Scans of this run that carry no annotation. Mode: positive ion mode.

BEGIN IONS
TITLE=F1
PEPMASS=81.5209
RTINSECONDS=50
53.0389 182
56.9650 999
79.0544 124
END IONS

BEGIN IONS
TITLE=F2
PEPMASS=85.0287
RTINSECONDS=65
56.9651 999
85.0286 107
END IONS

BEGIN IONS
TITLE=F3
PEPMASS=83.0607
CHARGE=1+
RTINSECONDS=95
55.0545 86
56.0498 999
83.0607 266
END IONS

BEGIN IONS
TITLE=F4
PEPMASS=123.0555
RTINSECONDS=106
51.0233 228
53.0389 307
65.0387 60
67.0545 158
67.0844 54
77.0388 100
78.0340 55
79.0546 156
80.0498 999
81.0701 187
95.0494 915
95.0861 96
96.0446 427
123.0554 727
END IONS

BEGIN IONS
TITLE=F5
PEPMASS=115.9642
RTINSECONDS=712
55.0181 86
70.0654 999
74.9379 105
END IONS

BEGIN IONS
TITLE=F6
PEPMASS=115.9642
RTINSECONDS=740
57.9350 82
70.0653 999
74.9379 115
98.0603 73
END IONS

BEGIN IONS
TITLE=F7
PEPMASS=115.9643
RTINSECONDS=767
57.9351 82
70.0654 999
74.0969 50
74.9379 110
END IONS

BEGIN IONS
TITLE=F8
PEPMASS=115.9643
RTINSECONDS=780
57.9350 118
70.0654 999
74.9378 114
82.9269 42
END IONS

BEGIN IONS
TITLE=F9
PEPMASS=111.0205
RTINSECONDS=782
56.9651 71
57.9351 999
60.0445 21
74.9378 132
84.9460 44
92.9484 35
97.0097 460
102.9564 44
104.0175 62
106.0150 339
111.0200 69
END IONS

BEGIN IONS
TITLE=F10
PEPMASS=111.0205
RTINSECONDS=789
56.9650 58
57.9351 999
60.0446 23
74.9377 120
84.9460 54
92.9482 40
97.0097 507
98.9621 22
102.9563 41
104.0175 52
106.0150 294
111.0202 85
END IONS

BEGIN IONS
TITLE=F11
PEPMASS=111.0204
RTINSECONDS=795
56.9651 40
57.9351 999
70.0654 29
74.9378 118
84.9460 50
88.0046 21
92.9484 44
97.0098 486
102.9565 38
104.0174 68
106.0151 268
111.0203 86
END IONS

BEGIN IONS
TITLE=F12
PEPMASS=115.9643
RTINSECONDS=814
56.0496 52
57.9351 47
70.0655 999
END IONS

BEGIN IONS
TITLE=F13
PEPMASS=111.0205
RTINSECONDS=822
56.9652 32
57.9351 999
70.0653 30
74.9378 110
84.9460 49
92.9485 41
97.0098 368
102.9567 34
104.0178 53
106.0151 271
111.0202 80
END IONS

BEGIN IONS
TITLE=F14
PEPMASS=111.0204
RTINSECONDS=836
56.9651 31
57.9351 999
74.9378 138
84.9459 38
88.0046 22
92.9484 44
97.0098 429
102.9566 45
104.0177 66
106.0151 279
111.0204 79
END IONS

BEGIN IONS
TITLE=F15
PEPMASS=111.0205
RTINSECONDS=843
56.9650 34
57.9350 999
74.9378 122
84.9460 49
92.9484 38
97.0097 430
102.9563 44
104.0177 48
106.0149 304
111.0203 78
END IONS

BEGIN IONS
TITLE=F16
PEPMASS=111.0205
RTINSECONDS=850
56.9652 40
57.9351 999
74.9378 111
84.9459 53
92.9484 35
97.0097 440
102.9564 30
104.0177 61
106.0150 260
111.0202 82
END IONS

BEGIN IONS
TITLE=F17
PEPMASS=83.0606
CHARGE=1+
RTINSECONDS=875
56.0497 999
83.0606 417
END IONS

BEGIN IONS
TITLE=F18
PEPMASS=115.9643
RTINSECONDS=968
70.0654 999
71.9671 42
74.9380 122
END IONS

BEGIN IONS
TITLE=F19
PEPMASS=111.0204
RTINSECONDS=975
56.9650 122
57.9351 999
60.0447 33
70.0655 23
74.9378 98
84.9457 53
92.9485 37
97.0098 407
102.9565 41
104.0174 58
106.0151 272
111.0203 79
END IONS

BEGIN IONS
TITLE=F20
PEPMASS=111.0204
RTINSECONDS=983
56.9651 173
57.9351 999
60.0447 41
70.0654 33
74.9378 135
84.9460 45
92.9485 31
97.0098 462
102.9564 34
104.0174 60
106.0150 312
111.0206 72
END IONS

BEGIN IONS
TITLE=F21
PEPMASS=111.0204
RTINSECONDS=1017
56.9651 162
57.9351 999
60.0447 47
70.0655 37
74.9378 116
84.9459 50
92.9483 35
97.0097 388
97.0287 49
102.9564 42
104.0175 51
106.0151 279
111.0206 71
END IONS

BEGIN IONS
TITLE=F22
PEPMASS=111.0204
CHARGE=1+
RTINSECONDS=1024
56.9650 153
57.9350 999
60.0447 39
70.0653 22
74.9377 118
84.9459 41
92.9485 32
97.0097 390
102.9566 45
104.0174 43
106.0150 292
111.0203 92
END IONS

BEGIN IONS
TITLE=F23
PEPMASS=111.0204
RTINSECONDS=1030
56.9650 171
57.9351 999
60.0449 46
74.9378 114
84.9457 53
92.9484 32
97.0098 466
97.0288 61
102.9567 39
104.0175 69
106.0150 318
111.0205 98
END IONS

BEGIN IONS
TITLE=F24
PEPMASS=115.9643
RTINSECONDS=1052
57.9349 67
70.0654 999
74.9379 46
END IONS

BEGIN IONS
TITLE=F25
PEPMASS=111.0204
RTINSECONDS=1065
55.0421 24
56.9650 155
57.9350 999
60.0448 45
70.0652 23
74.9378 121
84.9459 56
92.9484 41
97.0097 480
102.9564 46
104.0176 64
106.0150 321
111.0202 89
END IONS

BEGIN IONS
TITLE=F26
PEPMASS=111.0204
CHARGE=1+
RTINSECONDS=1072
56.0499 22
56.9651 200
57.9351 999
60.0447 42
74.9379 129
84.9460 57
88.0046 24
92.9482 35
97.0098 484
97.0288 71
102.9568 39
104.0176 68
106.0151 355
111.0206 104
END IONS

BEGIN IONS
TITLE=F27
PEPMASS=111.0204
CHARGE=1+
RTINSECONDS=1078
56.9650 209
57.9351 999
60.0447 65
74.9378 128
84.9459 48
92.9482 41
97.0098 559
102.9563 46
104.0178 78
106.0151 338
111.0203 112
END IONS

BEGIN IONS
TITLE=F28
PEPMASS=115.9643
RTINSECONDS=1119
63.6714 56
65.4111 58
70.0654 999
73.4556 52
74.9376 113
98.4990 48
END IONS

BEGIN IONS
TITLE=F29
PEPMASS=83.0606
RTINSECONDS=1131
56.0498 999
83.0606 387
END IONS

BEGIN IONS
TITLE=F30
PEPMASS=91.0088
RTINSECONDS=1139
56.9651 999
57.9352 95
60.0446 102
END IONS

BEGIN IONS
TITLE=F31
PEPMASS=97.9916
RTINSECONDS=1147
55.0182 47
56.9651 999
57.0455 46
70.0653 85
END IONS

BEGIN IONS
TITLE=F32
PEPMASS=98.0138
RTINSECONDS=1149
56.9650 999
70.0654 46
END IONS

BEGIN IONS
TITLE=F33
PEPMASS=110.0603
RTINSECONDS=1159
55.9347 169
71.9406 29
72.9374 999
77.9991 87
87.0043 255
90.9480 252
99.9483 21
END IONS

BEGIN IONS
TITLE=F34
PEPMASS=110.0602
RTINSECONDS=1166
55.9347 176
72.9374 999
77.9990 103
87.0043 162
90.9480 213
99.9483 21
END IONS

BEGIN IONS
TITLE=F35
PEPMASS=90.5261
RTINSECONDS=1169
55.9347 280
56.9352 102
56.9651 477
57.9350 397
72.0809 72
72.9374 999
73.9378 282
87.0048 48
88.0044 50
END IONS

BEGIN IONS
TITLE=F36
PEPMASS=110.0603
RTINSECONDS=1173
55.9347 175
72.9374 999
77.9990 92
87.0043 234
90.9480 242
99.9482 25
END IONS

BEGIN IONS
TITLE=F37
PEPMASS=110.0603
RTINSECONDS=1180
55.9347 185
72.9374 999
77.9990 86
87.0043 347
90.9479 263
94.0121 23
99.9482 26
110.0603 23
END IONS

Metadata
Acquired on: Orbitrap Fusion Lumos
Study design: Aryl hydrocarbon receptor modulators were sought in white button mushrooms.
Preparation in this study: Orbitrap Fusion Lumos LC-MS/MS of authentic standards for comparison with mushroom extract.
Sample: material: 6-methylisoquinoline; run type: standard
Project: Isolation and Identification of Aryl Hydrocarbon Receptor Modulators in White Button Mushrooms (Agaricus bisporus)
